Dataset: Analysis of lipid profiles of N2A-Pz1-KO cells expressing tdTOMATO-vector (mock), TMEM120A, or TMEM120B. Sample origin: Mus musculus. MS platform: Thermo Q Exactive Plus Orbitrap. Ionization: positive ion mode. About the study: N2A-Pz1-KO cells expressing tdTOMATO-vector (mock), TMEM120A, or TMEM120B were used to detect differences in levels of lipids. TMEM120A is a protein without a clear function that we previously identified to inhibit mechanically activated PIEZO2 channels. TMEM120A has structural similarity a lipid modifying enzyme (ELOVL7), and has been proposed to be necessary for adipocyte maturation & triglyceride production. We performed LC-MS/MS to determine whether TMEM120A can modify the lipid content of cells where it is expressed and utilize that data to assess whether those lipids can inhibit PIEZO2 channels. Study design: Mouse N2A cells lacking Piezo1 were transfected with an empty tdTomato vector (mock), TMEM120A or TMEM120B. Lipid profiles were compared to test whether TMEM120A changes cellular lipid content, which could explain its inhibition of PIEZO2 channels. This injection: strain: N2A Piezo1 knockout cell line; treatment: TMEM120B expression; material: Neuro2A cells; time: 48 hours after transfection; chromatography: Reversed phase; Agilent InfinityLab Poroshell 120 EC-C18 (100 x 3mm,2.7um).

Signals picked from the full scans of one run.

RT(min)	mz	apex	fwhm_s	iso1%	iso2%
9.37	429.3179	8.7e4	15	-	-
9.38	338.2317	2.2e5	11	-	-
9.38	1019.6053	2.2e5	6	51	-
9.38	580.3596	1.1e5	5	-	-
9.39	394.3519	3.7e5	16	25	14
9.40	534.2945	6.5e5	13	27	18
9.40	600.3227	2.6e5	10	-	-
9.40	597.4585	1.9e5	8	-	-
9.40	1021.6214	1.8e5	8	63	-
9.40	518.8227	1.3e5	8	-	-
9.40	414.3569	1.2e5	19	-	-
9.40	399.3074	1.0e5	12	-	-
9.40	665.2976	8.8e4	7	-	-
9.41	997.6238	3.2e5	6	48	-
9.41	973.6231	2.3e5	6	40	-
9.41	504.3380	2.0e5	5	-	-
9.41	572.3607	2.0e5	10	-	-
9.41	610.2785	1.9e5	10	-	-
9.41	496.6922	1.1e5	7	-	-
9.41	547.2975	1.0e5	5	-	-
9.41	632.2605	8.4e4	4	-	-
9.42	341.3043	5.0e5	22	27	-
9.42	314.3409	2.4e5	13	-	-
9.42	618.3595	2.1e5	9	41	-
9.42	999.6375	2.0e5	6	-	-
9.42	594.3750	1.5e5	9	-	-
9.42	995.6052	1.5e5	6	69	-
9.42	1118.6467	1.2e5	7	-	-
9.42	610.3339	9.8e4	9	-	-
9.42	1046.6238	9.0e4	24	-	-
9.42	783.9724	9.0e4	2	-	-
9.42	594.3063	8.5e4	11	-	-
9.42	476.3000	2.4e5	9	-	-
9.42	531.3284	2.3e5	7	-	-
9.42	779.4959	2.1e5	4	-	-
9.42	1024.7297	1.9e5	6	-	-
9.42	471.3071	1.7e5	12	-	-
9.42	792.0021	1.6e5	6	-	-
9.42	765.9861	1.2e5	8	111	-
9.42	442.2942	1.1e5	11	-	-
9.42	1028.6697	8.6e4	5	81	-
9.43	554.3917	2.8e5	11	-	-
9.43	565.3115	1.5e5	8	-	-
9.43	464.4299	1.1e5	15	-	-
9.43	373.2192	1.0e5	9	-	-
9.43	577.4202	8.7e4	10	-	-
9.44	623.3154	6.0e5	11	40	-
9.44	492.3234	4.1e5	11	45	-
9.44	372.2160	1.7e5	13	-	-
9.44	363.3095	1.5e5	10	-	-
9.44	699.3698	1.2e5	9	-	-
9.45	778.9942	2.2e5	7	63	-
9.45	1042.6880	1.7e5	6	-	-
9.45	608.3908	1.6e5	16	-	-
9.45	598.3705	1.4e5	27	-	-
9.45	411.2861	9.9e4	7	-	-
9.46	475.2964	6.7e5	12	-	-
9.46	504.3433	2.4e5	4	-	-
9.46	562.4011	1.9e5	13	-	-
9.46	1045.6206	1.6e5	9	-	-
9.46	1067.7002	1.4e5	5	63	-
9.46	351.3290	1.0e5	15	-	-
9.46	385.2915	9.6e4	12	-	-
9.46	355.2810	9.0e4	15	-	-
9.47	336.3252	1.7e5	15	-	-
9.47	531.8294	1.6e5	7	-	-
9.47	555.3955	1.5e5	8	-	-
9.47	420.4038	1.4e5	16	-	-
9.47	792.5033	1.4e5	6	-	-
9.47	450.4147	9.4e4	11	-	-
9.47	495.9883	8.6e4	8	-	-
9.48	380.3361	6.0e5	15	21	-
9.48	307.2261	5.6e5	10	21	-
9.48	478.3262	3.3e5	6	-	-
9.48	355.1894	1.4e5	11	-	-
9.49	548.2949	4.5e5	10	-	-
9.49	588.3433	2.1e5	12	-	-
9.49	505.3449	1.5e5	2	-	-
9.49	724.4742	1.1e5	9	-	-
9.50	550.2893	6.8e5	11	27	-
9.50	476.2747	2.6e5	8	-	-
9.50	549.3542	2.5e5	10	-	-
9.50	344.3515	2.2e5	11	-	-
9.50	470.3830	2.1e5	10	-	-
9.50	333.2991	1.9e5	11	-	-
9.50	652.4171	1.7e5	26	-	-
9.50	508.3028	1.3e5	7	-	-
9.50	848.6286	8.7e4	21	-	-
9.50	563.4035	8.5e4	10	-	-
9.50	645.2975	8.3e4	8	-	-
9.51	576.4160	2.2e5	12	-	-
9.51	549.2978	1.4e5	12	-	-
9.51	663.5213	1.2e5	9	-	-
9.52	431.3918	2.2e5	9	-	-
9.52	650.4015	1.2e5	13	-	-
9.52	761.5800	1.1e5	12	-	-
9.52	445.2697	8.3e4	6	-	-
9.53	440.2787	4.9e5	9	34	-
9.53	400.3777	2.1e5	13	32	-
9.53	576.3288	1.7e5	6	-	-
